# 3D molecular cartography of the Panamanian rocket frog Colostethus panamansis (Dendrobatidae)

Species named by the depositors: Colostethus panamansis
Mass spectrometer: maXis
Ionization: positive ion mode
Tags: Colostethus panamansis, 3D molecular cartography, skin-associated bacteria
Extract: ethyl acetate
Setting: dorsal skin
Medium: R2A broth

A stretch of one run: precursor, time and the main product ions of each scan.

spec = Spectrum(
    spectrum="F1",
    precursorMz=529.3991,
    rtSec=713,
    ms2=[
    (213.2175,118),
    (227.2341,357),
    (228.2368,147),
    (255.2708,1000),
    (256.2736,187),
    (275.1499,153),
    (485.3828,103),
    (501.3822,78),
    (526.9041,101),
    (527.4012,264)
]
)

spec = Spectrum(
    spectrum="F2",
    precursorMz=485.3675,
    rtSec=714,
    ms2=[
    (227.2342,271),
    (228.2400,144),
    (231.1205,195),
    (255.2704,1000),
    (256.2747,169),
    (275.1541,158),
    (397.3209,102),
    (441.3530,432),
    (457.3487,194),
    (483.3660,245)
]
)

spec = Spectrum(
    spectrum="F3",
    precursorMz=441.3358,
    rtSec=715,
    ms2=[
    (187.0855,404),
    (227.2344,420),
    (228.2408,191),
    (255.2702,607),
    (256.2693,95),
    (397.3129,96),
    (413.3141,1000),
    (414.3187,165),
    (439.3602,100)
]
)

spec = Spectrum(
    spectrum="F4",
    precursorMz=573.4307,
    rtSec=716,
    ms2=[
    (133.1065,455),
    (177.1370,182),
    (227.2346,1000),
    (228.2389,336),
    (231.1190,174),
    (255.2740,143),
    (256.2735,109),
    (319.1817,219),
    (570.4594,864),
    (571.4366,779)
]
)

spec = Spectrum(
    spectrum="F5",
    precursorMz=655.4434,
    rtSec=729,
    ms2=[
    (227.2335,652),
    (228.2366,63),
    (255.2688,320),
    (269.2874,91),
    (311.3397,1000),
    (312.3432,247),
    (433.2672,70),
    (455.2497,74),
    (473.2652,60),
    (653.4830,77)
]
)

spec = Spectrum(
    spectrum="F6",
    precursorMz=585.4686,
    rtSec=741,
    ms2=[
    (171.1655,77),
    (199.2035,68),
    (227.2382,1000),
    (228.2412,108),
    (283.3100,53),
    (391.2732,36),
    (413.3217,27),
    (441.3581,23),
    (531.4357,38),
    (583.4950,146)
]
)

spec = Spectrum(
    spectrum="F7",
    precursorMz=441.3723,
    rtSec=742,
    ms2=[
    (147.0091,243),
    (227.2351,642),
    (228.2411,285),
    (248.0748,209),
    (312.2242,417),
    (313.2302,239),
    (355.3041,1000),
    (356.3073,249),
    (403.3364,241),
    (439.4235,516)
]
)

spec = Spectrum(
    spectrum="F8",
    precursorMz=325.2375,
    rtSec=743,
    ms2=[
    (99.0231,279),
    (112.0938,237),
    (118.9945,320),
    (137.0767,244),
    (138.8173,286),
    (178.1107,296),
    (211.0900,282),
    (219.1460,341),
    (227.2418,1000),
    (280.2031,536)
]
)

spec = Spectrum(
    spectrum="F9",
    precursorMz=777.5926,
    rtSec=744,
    ms2=[
    (205.1333,285),
    (207.1279,104),
    (227.2373,697),
    (255.2734,216),
    (283.3093,1000),
    (284.3117,740),
    (285.3145,129),
    (347.2377,209),
    (495.3243,200),
    (775.6112,467)
]
)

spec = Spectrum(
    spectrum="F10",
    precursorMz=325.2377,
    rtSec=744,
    ms2=[
    (124.0988,374),
    (143.0835,332),
    (193.1609,274),
    (219.1224,261),
    (227.2339,1000),
    (228.2424,381),
    (235.1627,303),
    (275.2557,319),
    (279.2144,361),
    (291.1560,339)
]
)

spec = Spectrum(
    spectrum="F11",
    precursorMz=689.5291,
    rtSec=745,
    ms2=[
    (227.2363,162),
    (255.2727,224),
    (283.3077,355),
    (284.3098,438),
    (285.3123,181),
    (347.2368,182),
    (407.2523,642),
    (687.5364,1000)
]
)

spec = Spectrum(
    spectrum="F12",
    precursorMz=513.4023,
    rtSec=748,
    ms2=[
    (231.1129,142),
    (232.1162,34),
    (255.2685,29),
    (256.2650,9),
    (275.1466,20),
    (283.3008,17),
    (469.3777,19),
    (495.3994,8),
    (511.3892,49),
    (513.4069,1000)
]
)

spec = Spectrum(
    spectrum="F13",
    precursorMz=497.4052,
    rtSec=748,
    ms2=[
    (103.0522,29),
    (141.0780,28),
    (211.0555,30),
    (227.2297,799),
    (228.2351,220),
    (319.1760,94),
    (433.3216,31),
    (443.3520,39),
    (495.3942,59),
    (497.4089,1000)
]
)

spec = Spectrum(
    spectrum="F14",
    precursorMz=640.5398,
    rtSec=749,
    ms2=[
    (171.1567,60),
    (227.2298,130),
    (255.2648,329),
    (280.1909,105),
    (283.3000,1000),
    (284.3051,181),
    (307.3060,70),
    (325.3153,180),
    (341.3145,291),
    (342.3169,66)
]
)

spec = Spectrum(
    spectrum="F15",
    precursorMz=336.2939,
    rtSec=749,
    ms2=[
    (152.1243,25),
    (195.1106,70),
    (224.1536,1000),
    (225.1566,143),
    (336.2917,561)
]
)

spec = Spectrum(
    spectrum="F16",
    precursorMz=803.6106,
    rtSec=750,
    ms2=[
    (171.1568,50),
    (227.2255,35),
    (228.2282,25),
    (259.1992,90),
    (260.2025,24),
    (283.2951,94),
    (284.2971,30),
    (311.3289,23),
    (801.6297,57),
    (803.6069,1000)
]
)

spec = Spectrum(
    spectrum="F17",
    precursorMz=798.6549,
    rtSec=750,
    ms2=[
    (171.1562,702),
    (199.1562,120),
    (227.2265,1000),
    (228.2303,93),
    (255.2597,112),
    (259.1986,161),
    (283.2943,348),
    (794.6254,176),
    (795.6249,155),
    (798.6502,94)
]
)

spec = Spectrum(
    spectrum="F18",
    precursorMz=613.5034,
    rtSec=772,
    ms2=[
    (167.0771,11),
    (227.2270,12),
    (239.1246,10),
    (255.2626,119),
    (256.2661,26),
    (283.2954,10),
    (355.1127,19),
    (356.1168,11),
    (611.4901,50),
    (613.5040,1000)
]
)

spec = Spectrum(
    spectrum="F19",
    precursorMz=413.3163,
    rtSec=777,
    ms2=[
    (171.0252,42),
    (189.0381,213),
    (190.0381,15),
    (301.1767,638),
    (302.1787,105),
    (303.1830,18),
    (319.1920,26),
    (411.3557,73),
    (413.3171,1000)
]
)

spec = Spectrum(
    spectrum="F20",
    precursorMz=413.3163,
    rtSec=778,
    ms2=[
    (111.0964,16),
    (121.1164,21),
    (171.0257,95),
    (189.0396,360),
    (190.0451,16),
    (301.1782,677),
    (302.1833,120),
    (319.1875,17),
    (411.3583,48),
    (413.3150,1000)
]
)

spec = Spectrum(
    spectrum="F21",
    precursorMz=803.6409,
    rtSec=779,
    ms2=[
    (189.0375,23),
    (283.2998,35),
    (301.1773,122),
    (311.3318,548),
    (312.3354,157),
    (413.3156,1000),
    (414.3205,264),
    (415.3216,34),
    (457.4060,30),
    (800.6697,27)
]
)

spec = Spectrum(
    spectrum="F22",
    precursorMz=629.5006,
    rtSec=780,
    ms2=[
    (227.2292,8),
    (275.1440,8),
    (283.2970,37),
    (284.3008,17),
    (311.3312,9),
    (312.3320,6),
    (319.1748,9),
    (497.4030,5),
    (585.4680,7),
    (629.4997,1000)
]
)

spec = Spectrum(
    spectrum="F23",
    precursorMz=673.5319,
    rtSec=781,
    ms2=[
    (283.2966,29),
    (284.3013,11),
    (311.3305,12),
    (312.3353,14),
    (313.3370,8),
    (363.2054,48),
    (670.5374,25),
    (671.0411,15),
    (671.5480,24),
    (673.5321,1000)
]
)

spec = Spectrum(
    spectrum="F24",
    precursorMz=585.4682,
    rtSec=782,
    ms2=[
    (227.2277,11),
    (231.1105,8),
    (275.1427,130),
    (276.1470,12),
    (283.2990,48),
    (284.3044,20),
    (311.3341,22),
    (312.3336,10),
    (583.4904,9),
    (585.4689,1000)
]
)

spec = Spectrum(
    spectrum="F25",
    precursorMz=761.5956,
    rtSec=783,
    ms2=[
    (227.2292,6),
    (283.2993,33),
    (284.2972,7),
    (311.3323,37),
    (312.3355,40),
    (313.3402,15),
    (451.2728,21),
    (452.2720,6),
    (759.6071,22),
    (761.5943,1000)
]
)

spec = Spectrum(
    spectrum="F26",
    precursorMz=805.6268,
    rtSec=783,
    ms2=[
    (283.2950,39),
    (309.3155,12),
    (310.3260,8),
    (311.3322,85),
    (312.3340,41),
    (801.6378,13),
    (802.6280,10),
    (802.6763,9),
    (803.6375,32),
    (805.6270,1000)
]
)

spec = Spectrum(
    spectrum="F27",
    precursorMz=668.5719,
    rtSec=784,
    ms2=[
    (185.1767,67),
    (227.2303,64),
    (269.2784,57),
    (283.2965,278),
    (311.3316,1000),
    (312.3362,262),
    (369.3440,164),
    (389.2973,73),
    (447.3513,53),
    (505.3920,50)
]
)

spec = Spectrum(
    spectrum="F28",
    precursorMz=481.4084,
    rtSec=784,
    ms2=[
    (110.1271,11),
    (227.2291,30),
    (255.2616,125),
    (256.2655,27),
    (275.1403,18),
    (413.3357,9),
    (419.2810,15),
    (427.3579,12),
    (479.3234,12),
    (481.4081,1000)
]
)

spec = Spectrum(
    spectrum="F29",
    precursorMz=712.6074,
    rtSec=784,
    ms2=[
    (133.1023,46),
    (269.2780,43),
    (283.2975,286),
    (284.2996,43),
    (311.3313,1000),
    (312.3339,190),
    (323.3295,52),
    (369.3459,253),
    (370.3462,70),
    (712.6039,51)
]
)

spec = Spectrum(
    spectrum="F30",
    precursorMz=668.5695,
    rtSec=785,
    ms2=[
    (269.2774,153),
    (283.2973,651),
    (311.3311,1000),
    (312.3340,204),
    (323.3329,156),
    (369.3460,220),
    (389.2977,157),
    (505.3988,200),
    (563.4482,128),
    (668.5695,174)
]
)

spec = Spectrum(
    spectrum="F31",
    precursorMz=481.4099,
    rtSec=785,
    ms2=[
    (215.0603,40),
    (221.1390,25),
    (227.2219,75),
    (255.2611,156),
    (256.2666,65),
    (284.2962,36),
    (306.1722,27),
    (424.3094,25),
    (425.0401,33),
    (481.4090,1000)
]
)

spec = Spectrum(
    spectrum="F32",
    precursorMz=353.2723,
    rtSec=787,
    ms2=[
    (112.0890,62),
    (193.1088,75),
    (219.1684,79),
    (236.2185,49),
    (237.1385,106),
    (306.1747,59),
    (307.2020,64),
    (351.2076,58),
    (351.2761,123),
    (353.2719,1000)
]
)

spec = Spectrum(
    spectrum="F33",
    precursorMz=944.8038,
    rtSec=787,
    ms2=[
    (199.1927,964),
    (200.1965,134),
    (227.2277,1000),
    (228.2311,142),
    (243.2286,28),
    (271.2611,23),
    (331.2891,28),
    (941.8384,22),
    (944.8005,200)
]
)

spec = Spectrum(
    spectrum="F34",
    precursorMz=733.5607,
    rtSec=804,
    ms2=[
    (283.2960,20),
    (284.3020,26),
    (285.3032,7),
    (675.5463,15),
    (676.5532,5),
    (729.6038,5),
    (730.6031,17),
    (731.6121,11),
    (733.5605,1000)
]
)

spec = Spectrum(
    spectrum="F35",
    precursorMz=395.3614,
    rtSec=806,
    ms2=[
    (138.1115,24),
    (140.1259,22),
    (251.1233,26),
    (267.1472,30),
    (279.2430,24),
    (291.2026,75),
    (322.3022,25),
    (336.2668,117),
    (393.2562,52),
    (395.3617,1000)
]
)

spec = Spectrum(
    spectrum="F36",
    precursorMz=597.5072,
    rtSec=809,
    ms2=[
    (283.3114,1000),
    (284.3147,199),
    (285.3193,24),
    (363.2256,27),
    (543.4781,37)
]
)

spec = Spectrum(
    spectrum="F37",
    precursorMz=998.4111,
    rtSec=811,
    ms2=[
    (299.1134,410),
    (355.1308,1000),
    (356.1309,341),
    (357.1285,168),
    (359.0901,358),
    (371.1653,463),
    (372.1660,161),
    (429.1617,368),
    (430.1627,170),
    (445.1964,182)
]
)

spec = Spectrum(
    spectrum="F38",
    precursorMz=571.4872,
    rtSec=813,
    ms2=[
    (227.2308,35),
    (311.3425,28),
    (312.3405,62),
    (313.3412,24),
    (319.1821,44),
    (541.4470,26),
    (569.4808,1000)
]
)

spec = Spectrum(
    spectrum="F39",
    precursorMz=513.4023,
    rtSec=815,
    ms2=[
    (275.1432,173),
    (276.1476,17),
    (455.3902,43),
    (456.3901,11),
    (511.4548,11),
    (513.4016,1000)
]
)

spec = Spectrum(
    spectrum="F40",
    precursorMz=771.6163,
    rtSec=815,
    ms2=[
    (227.2273,66),
    (228.2322,21),
    (283.2997,22),
    (311.3331,15),
    (337.3496,20),
    (545.3958,20),
    (579.4202,53),
    (580.4252,15),
    (769.6708,25),
    (771.6170,1000)
]
)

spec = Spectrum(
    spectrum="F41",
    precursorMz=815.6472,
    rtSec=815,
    ms2=[
    (199.1942,30),
    (227.2265,130),
    (228.2321,66),
    (255.2628,41),
    (311.3306,52),
    (579.4131,61),
    (580.4314,25),
    (589.4380,42),
    (813.5825,27),
    (815.6523,1000)
]
)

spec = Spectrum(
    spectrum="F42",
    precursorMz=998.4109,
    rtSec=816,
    ms2=[
    (299.0974,417),
    (355.1125,1000),
    (356.1157,265),
    (357.1115,177),
    (359.0725,361),
    (371.1457,495),
    (373.1290,175),
    (429.1399,406),
    (430.1389,182),
    (445.1751,206)
]
)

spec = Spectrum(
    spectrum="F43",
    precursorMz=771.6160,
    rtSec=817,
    ms2=[
    (199.1923,26),
    (227.2280,67),
    (228.2324,56),
    (255.2641,30),
    (283.2973,65),
    (535.3869,54),
    (545.3935,55),
    (579.4193,58),
    (769.6732,31),
    (771.6167,1000)
]
)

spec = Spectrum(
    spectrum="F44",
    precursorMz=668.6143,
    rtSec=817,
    ms2=[
    (103.0874,29),
    (227.2286,110),
    (283.2977,116),
    (309.3211,65),
    (311.3321,1000),
    (312.3358,250),
    (325.3455,44),
    (326.3511,29),
    (535.3875,102),
    (668.6157,42)
]
)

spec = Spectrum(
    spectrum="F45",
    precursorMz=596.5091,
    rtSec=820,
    ms2=[
    (103.0518,41),
    (133.1008,32),
    (255.2601,44),
    (283.2972,1000),
    (284.3028,128),
    (311.3307,37),
    (312.3362,32),
    (535.3864,438),
    (536.3923,218),
    (566.4406,39)
]
)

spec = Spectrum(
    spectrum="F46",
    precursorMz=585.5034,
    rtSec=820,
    ms2=[
    (123.0706,14),
    (227.2277,268),
    (228.2356,32),
    (283.2950,56),
    (311.3347,19),
    (313.3449,14),
    (499.4219,88),
    (500.4302,21),
    (583.4532,65),
    (585.5041,1000)
]
)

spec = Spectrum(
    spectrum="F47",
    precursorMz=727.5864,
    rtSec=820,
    ms2=[
    (199.1909,34),
    (227.2271,94),
    (283.2962,141),
    (311.3336,42),
    (491.3556,148),
    (501.3635,156),
    (535.3849,74),
    (725.5786,44),
    (725.6404,117),
    (727.5843,1000)
]
)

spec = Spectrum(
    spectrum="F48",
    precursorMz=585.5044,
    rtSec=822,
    ms2=[
    (199.1929,18),
    (227.2263,136),
    (228.2298,23),
    (255.2619,15),
    (283.2955,16),
    (447.3320,20),
    (499.4181,48),
    (582.4823,14),
    (583.4509,65),
    (585.5054,1000)
]
)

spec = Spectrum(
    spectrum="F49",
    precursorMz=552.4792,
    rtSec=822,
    ms2=[
    (103.0517,25),
    (235.0861,36),
    (283.2966,1000),
    (284.2998,242),
    (285.3056,34),
    (311.3354,48),
    (491.3540,886),
    (492.3595,385),
    (493.3614,62),
    (550.7018,63)
]
)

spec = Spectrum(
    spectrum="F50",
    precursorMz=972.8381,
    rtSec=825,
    ms2=[
    (227.2278,1000),
    (228.2305,158),
    (271.2589,36),
    (359.3222,23),
    (972.8385,124)
]
)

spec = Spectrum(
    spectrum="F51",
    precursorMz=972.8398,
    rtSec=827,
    ms2=[
    (199.1926,78),
    (227.2278,1000),
    (228.2308,165),
    (255.2625,80),
    (271.2603,25),
    (972.8352,111)
]
)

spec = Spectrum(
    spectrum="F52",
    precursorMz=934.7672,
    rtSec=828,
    ms2=[
    (227.2290,184),
    (228.2304,122),
    (229.2339,39),
    (230.2368,14),
    (256.2683,14),
    (283.2982,16),
    (311.3297,19),
    (447.3286,15),
    (931.8108,13),
    (934.7664,1000)
]
)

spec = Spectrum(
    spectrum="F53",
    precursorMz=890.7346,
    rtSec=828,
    ms2=[
    (227.2270,170),
    (228.2307,135),
    (229.2346,34),
    (283.2974,86),
    (284.3009,17),
    (311.3310,86),
    (312.3372,10),
    (886.7755,14),
    (887.7889,8),
    (890.7336,1000)
]
)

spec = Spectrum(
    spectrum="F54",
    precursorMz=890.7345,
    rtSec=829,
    ms2=[
    (227.2274,212),
    (228.2311,133),
    (229.2339,46),
    (283.2971,80),
    (284.3026,13),
    (311.3311,68),
    (312.3330,11),
    (886.7809,19),
    (887.7864,13),
    (890.7336,1000)
]
)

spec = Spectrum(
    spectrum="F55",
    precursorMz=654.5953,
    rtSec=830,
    ms2=[
    (297.3142,78),
    (298.3148,23),
    (311.3311,1000),
    (312.3351,225),
    (313.3321,29),
    (651.5657,29)
]
)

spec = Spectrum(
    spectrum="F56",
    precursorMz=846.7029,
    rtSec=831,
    ms2=[
    (227.2278,133),
    (228.2314,97),
    (229.2320,40),
    (842.7455,11),
    (846.7028,1000)
]
)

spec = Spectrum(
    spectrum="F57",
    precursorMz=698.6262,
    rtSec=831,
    ms2=[
    (131.0840,23),
    (221.1632,21),
    (283.2993,24),
    (297.3139,337),
    (298.3199,70),
    (299.3137,22),
    (311.3322,1000),
    (312.3361,222)
]
)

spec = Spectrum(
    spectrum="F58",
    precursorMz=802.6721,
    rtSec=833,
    ms2=[
    (227.2276,96),
    (228.2303,90),
    (229.2359,26),
    (798.7158,11),
    (802.6712,1000)
]
)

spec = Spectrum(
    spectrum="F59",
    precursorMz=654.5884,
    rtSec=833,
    ms2=[
    (103.0492,29),
    (133.1003,30),
    (227.2251,21),
    (255.2662,25),
    (297.3146,701),
    (298.3170,120),
    (311.3315,1000),
    (312.3340,288),
    (652.5626,48)
]
)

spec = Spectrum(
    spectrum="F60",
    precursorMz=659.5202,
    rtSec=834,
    ms2=[
    (311.3316,34),
    (313.3402,28),
    (403.2997,25),
    (407.2334,30),
    (601.4969,51),
    (601.6053,22),
    (602.5191,21),
    (656.5522,18),
    (657.5262,132),
    (659.5256,1000)
]
)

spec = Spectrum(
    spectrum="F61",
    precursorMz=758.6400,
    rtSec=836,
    ms2=[
    (227.2271,51),
    (228.2312,41),
    (229.2336,25),
    (403.2881,13),
    (756.6189,11),
    (758.6390,1000)
]
)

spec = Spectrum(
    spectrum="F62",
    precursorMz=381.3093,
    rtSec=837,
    ms2=[
    (180.1184,142),
    (225.1854,81),
    (234.1429,208),
    (236.1494,98),
    (283.2891,76),
    (291.2097,330),
    (294.2328,71),
    (320.3333,75),
    (336.2675,269),
    (381.3097,1000)
]
)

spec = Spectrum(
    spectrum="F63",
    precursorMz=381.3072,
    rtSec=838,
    ms2=[
    (126.1082,44),
    (157.1493,32),
    (219.1814,38),
    (221.1529,35),
    (234.1398,56),
    (285.2046,38),
    (291.2067,68),
    (336.2705,112),
    (337.2780,46),
    (381.3094,1000)
]
)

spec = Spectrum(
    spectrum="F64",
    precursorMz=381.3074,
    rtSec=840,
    ms2=[
    (176.0919,35),
    (180.1242,67),
    (225.1835,33),
    (255.1537,33),
    (263.1678,74),
    (283.2907,39),
    (291.2036,108),
    (336.2655,175),
    (337.2699,33),
    (381.3095,1000)
]
)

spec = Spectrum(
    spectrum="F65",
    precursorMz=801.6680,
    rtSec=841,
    ms2=[
    (199.1897,27),
    (227.2277,69),
    (228.2311,35),
    (255.2588,27),
    (256.2666,27),
    (283.3012,26),
    (339.3724,21),
    (403.2904,97),
    (799.6503,36),
    (801.6670,1000)
]
)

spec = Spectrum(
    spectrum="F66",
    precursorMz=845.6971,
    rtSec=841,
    ms2=[
    (171.1600,38),
    (172.1629,17),
    (283.2971,37),
    (284.3030,46),
    (339.3683,24),
    (403.2925,38),
    (404.2884,23),
    (841.7465,14),
    (842.7464,10),
    (845.7011,1000)
]
)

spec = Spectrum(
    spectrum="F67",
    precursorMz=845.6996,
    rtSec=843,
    ms2=[
    (171.1586,35),
    (172.1616,22),
    (227.2292,25),
    (283.2989,40),
    (284.3009,42),
    (285.3032,10),
    (339.3690,30),
    (355.1107,15),
    (403.2917,39),
    (845.7002,1000)
]
)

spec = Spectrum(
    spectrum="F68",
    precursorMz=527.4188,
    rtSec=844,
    ms2=[
    (196.8865,15),
    (257.1297,16),
    (275.1451,144),
    (276.1511,21),
    (403.2924,63),
    (404.2967,15),
    (469.4192,26),
    (470.4046,17),
    (525.4667,13),
    (527.4201,1000)
]
)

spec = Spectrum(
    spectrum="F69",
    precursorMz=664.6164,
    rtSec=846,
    ms2=[
    (227.2278,1000),
    (228.2310,179)
]
)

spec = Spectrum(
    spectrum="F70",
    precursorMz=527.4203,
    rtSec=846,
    ms2=[
    (158.9808,17),
    (216.9427,17),
    (228.2494,13),
    (275.1446,152),
    (319.1697,20),
    (403.2930,23),
    (524.8934,18),
    (525.4250,14),
    (525.8896,14),
    (527.4197,1000)
]
)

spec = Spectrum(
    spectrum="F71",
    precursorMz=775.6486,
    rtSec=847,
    ms2=[
    (226.9761,5),
    (339.3706,18),
    (340.3696,28),
    (341.3727,11),
    (775.6475,1000)
]
)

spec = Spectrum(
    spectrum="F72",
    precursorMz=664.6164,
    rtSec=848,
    ms2=[
    (199.1948,56),
    (226.9752,27),
    (227.2272,1000),
    (228.2321,176),
    (255.2610,46),
    (339.3647,26),
    (664.6121,20)
]
)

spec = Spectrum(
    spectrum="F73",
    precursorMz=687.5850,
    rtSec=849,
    ms2=[
    (340.3721,9),
    (687.5851,1000)
]
)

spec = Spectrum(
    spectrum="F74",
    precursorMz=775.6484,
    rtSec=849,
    ms2=[
    (339.3680,14),
    (340.3690,17),
    (341.3767,6),
    (775.6482,1000)
]
)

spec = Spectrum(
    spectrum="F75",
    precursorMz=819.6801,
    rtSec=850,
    ms2=[
    (158.9811,7),
    (216.9458,9),
    (226.9800,23),
    (339.3665,17),
    (340.3696,16),
    (341.3720,8),
    (352.9402,9),
    (410.9008,8),
    (819.6800,1000)
]
)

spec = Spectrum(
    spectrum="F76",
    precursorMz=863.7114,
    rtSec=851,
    ms2=[
    (216.9476,14),
    (226.9782,26),
    (251.0645,6),
    (339.3652,19),
    (340.3688,8),
    (362.9737,7),
    (420.9304,7),
    (430.9573,6),
    (861.7109,5),
    (863.7121,1000)
]
)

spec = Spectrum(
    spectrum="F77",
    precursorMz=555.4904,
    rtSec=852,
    ms2=[
    (158.9830,18),
    (216.9468,17),
    (226.9783,17),
    (319.1779,6),
    (553.4362,6),
    (555.4901,1000)
]
)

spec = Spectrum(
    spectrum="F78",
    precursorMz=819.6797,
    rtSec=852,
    ms2=[
    (158.9830,6),
    (226.9791,18),
    (362.9639,10),
    (420.9348,5),
    (817.5706,5),
    (817.6569,6),
    (819.6801,1000)
]
)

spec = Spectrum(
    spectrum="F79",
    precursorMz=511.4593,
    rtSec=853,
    ms2=[
    (509.4003,5),
    (509.9054,6),
    (511.4587,1000)
]
)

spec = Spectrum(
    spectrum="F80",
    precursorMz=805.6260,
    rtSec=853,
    ms2=[
    (158.9840,24),
    (226.9793,65),
    (294.9759,10),
    (362.9686,26),
    (430.9660,24),
    (747.6153,16),
    (801.6717,11),
    (802.6707,11),
    (803.6633,10),
    (805.6279,1000)
]
)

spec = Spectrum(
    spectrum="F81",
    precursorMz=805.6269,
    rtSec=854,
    ms2=[
    (158.9832,17),
    (226.9776,79),
    (294.9746,8),
    (312.3335,7),
    (362.9743,23),
    (430.9676,24),
    (634.9520,9),
    (739.5481,9),
    (802.6697,10),
    (805.6251,1000)
]
)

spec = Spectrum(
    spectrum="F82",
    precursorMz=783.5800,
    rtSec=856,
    ms2=[
    (311.3331,25),
    (312.3392,6),
    (779.5775,6),
    (780.5645,7),
    (783.5803,1000)
]
)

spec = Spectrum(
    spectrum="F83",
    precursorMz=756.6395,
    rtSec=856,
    ms2=[
    (103.0508,38),
    (311.3318,1000),
    (312.3360,244),
    (313.3376,21),
    (756.6367,35)
]
)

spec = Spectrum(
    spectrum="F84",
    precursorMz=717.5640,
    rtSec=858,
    ms2=[
    (311.3313,19),
    (312.3371,21),
    (313.3398,9),
    (451.2683,9),
    (659.5513,31),
    (660.5598,13),
    (717.5629,1000)
]
)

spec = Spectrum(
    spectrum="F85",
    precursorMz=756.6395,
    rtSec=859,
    ms2=[
    (103.0512,50),
    (131.0875,31),
    (311.3328,1000),
    (312.3347,172),
    (313.3405,34),
    (756.6304,47)
]
)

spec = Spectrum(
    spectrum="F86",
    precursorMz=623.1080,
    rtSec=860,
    ms2=[
    (352.0014,132),
    (394.0202,187),
    (414.0250,206),
    (416.0255,141),
    (456.0431,289),
    (476.0518,166),
    (478.0466,274),
    (540.0712,948),
    (558.0804,307),
    (623.1035,1000)
]
)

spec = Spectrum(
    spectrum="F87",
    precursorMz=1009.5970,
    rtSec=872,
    ms2=[
    (99.0572,74),
    (127.0933,98),
    (141.0717,103),
    (155.0898,1000),
    (173.1017,233),
    (204.1172,68),
    (205.1291,142),
    (249.1669,141),
    (281.1334,68),
    (622.0985,88)
]
)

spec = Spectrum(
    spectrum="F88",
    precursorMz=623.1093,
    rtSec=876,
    ms2=[
    (331.9941,127),
    (352.0016,106),
    (394.0171,191),
    (414.0283,124),
    (456.0455,159),
    (476.0525,147),
    (478.0497,332),
    (540.0726,776),
    (558.0881,255),
    (623.1076,1000)
]
)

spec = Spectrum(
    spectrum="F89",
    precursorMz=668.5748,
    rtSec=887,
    ms2=[
    (287.9263,51),
    (311.3318,1000),
    (312.3331,367),
    (350.8048,49),
    (372.2397,53),
    (404.8000,57),
    (425.3781,56),
    (554.8479,47),
    (622.1025,185),
    (631.8774,46)
]
)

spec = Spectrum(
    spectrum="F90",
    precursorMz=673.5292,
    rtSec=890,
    ms2=[
    (97.0740,63),
    (145.1212,66),
    (211.1500,77),
    (264.9899,64),
    (407.2321,74),
    (447.4201,73),
    (478.9486,69),
    (560.7517,94),
    (586.0494,72),
    (673.5277,1000)
]
)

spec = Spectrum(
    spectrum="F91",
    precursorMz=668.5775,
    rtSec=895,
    ms2=[
    (165.1127,94),
    (303.9081,74),
    (311.3316,1000),
    (312.3376,561),
    (313.3589,87),
    (500.0384,70),
    (506.7400,80),
    (610.4071,70),
    (622.1044,875),
    (623.1110,104)
]
)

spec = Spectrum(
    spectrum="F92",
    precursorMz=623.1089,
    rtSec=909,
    ms2=[
    (394.0185,184),
    (414.0292,140),
    (416.0233,148),
    (456.0436,165),
    (476.0528,223),
    (478.0473,313),
    (540.0717,799),
    (541.0753,129),
    (558.0851,289),
    (623.1088,1000)
]
)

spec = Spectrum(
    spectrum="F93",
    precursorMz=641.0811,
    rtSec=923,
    ms2=[
    (151.0950,837),
    (225.1838,489),
    (255.1985,516),
    (279.1965,701),
    (288.2021,524),
    (289.2104,489),
    (304.2548,546),
    (571.0547,533),
    (602.0988,1000),
    (622.1140,595)
]
)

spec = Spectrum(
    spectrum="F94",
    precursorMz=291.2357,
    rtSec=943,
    ms2=[
    (156.9101,81),
    (162.0293,63),
    (164.9259,65),
    (195.9617,58),
    (217.1581,58),
    (232.2132,65),
    (233.1825,379),
    (249.2161,1000),
    (250.2178,206),
    (291.2368,97)
]
)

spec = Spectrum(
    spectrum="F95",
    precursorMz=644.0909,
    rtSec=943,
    ms2=[
    (149.1257,74),
    (169.1204,85),
    (172.1403,76),
    (192.1292,111),
    (253.2016,85),
    (265.1779,74),
    (345.2598,77),
    (435.4552,92),
    (466.4759,106),
    (644.0926,1000)
]
)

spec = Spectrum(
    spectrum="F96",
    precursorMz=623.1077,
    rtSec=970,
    ms2=[
    (331.9953,132),
    (394.0185,272),
    (414.0272,173),
    (416.0242,170),
    (456.0434,178),
    (476.0533,204),
    (478.0473,345),
    (540.0719,934),
    (558.0853,298),
    (623.1086,1000)
]
)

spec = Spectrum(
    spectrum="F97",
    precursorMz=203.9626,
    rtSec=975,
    ms2=[
    (149.9247,139),
    (167.9364,194),
    (168.9451,140),
    (169.9774,66),
    (177.9306,189),
    (185.9508,161),
    (186.9553,197),
    (187.9473,92),
    (201.9674,66),
    (203.9623,1000)
]
)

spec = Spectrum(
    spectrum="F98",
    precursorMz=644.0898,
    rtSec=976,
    ms2=[
    (131.1012,45),
    (151.0921,52),
    (173.1557,58),
    (351.2442,49),
    (392.0409,69),
    (495.1388,76),
    (582.0815,51),
    (586.8270,49),
    (602.1031,128),
    (644.0909,1000)
]
)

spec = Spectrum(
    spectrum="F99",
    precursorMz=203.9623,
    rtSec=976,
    ms2=[
    (149.9216,192),
    (167.9382,345),
    (168.9470,211),
    (169.9357,112),
    (177.9295,83),
    (185.9449,216),
    (186.9565,112),
    (187.9488,125),
    (201.9692,85),
    (203.9620,1000)
]
)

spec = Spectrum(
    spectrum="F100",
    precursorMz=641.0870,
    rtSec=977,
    ms2=[
    (117.0833,375),
    (361.9379,405),
    (387.0384,509),
    (391.4336,375),
    (398.2747,419),
    (471.8361,363),
    (526.9545,348),
    (543.7252,438),
    (583.0872,641),
    (602.1012,1000)
]
)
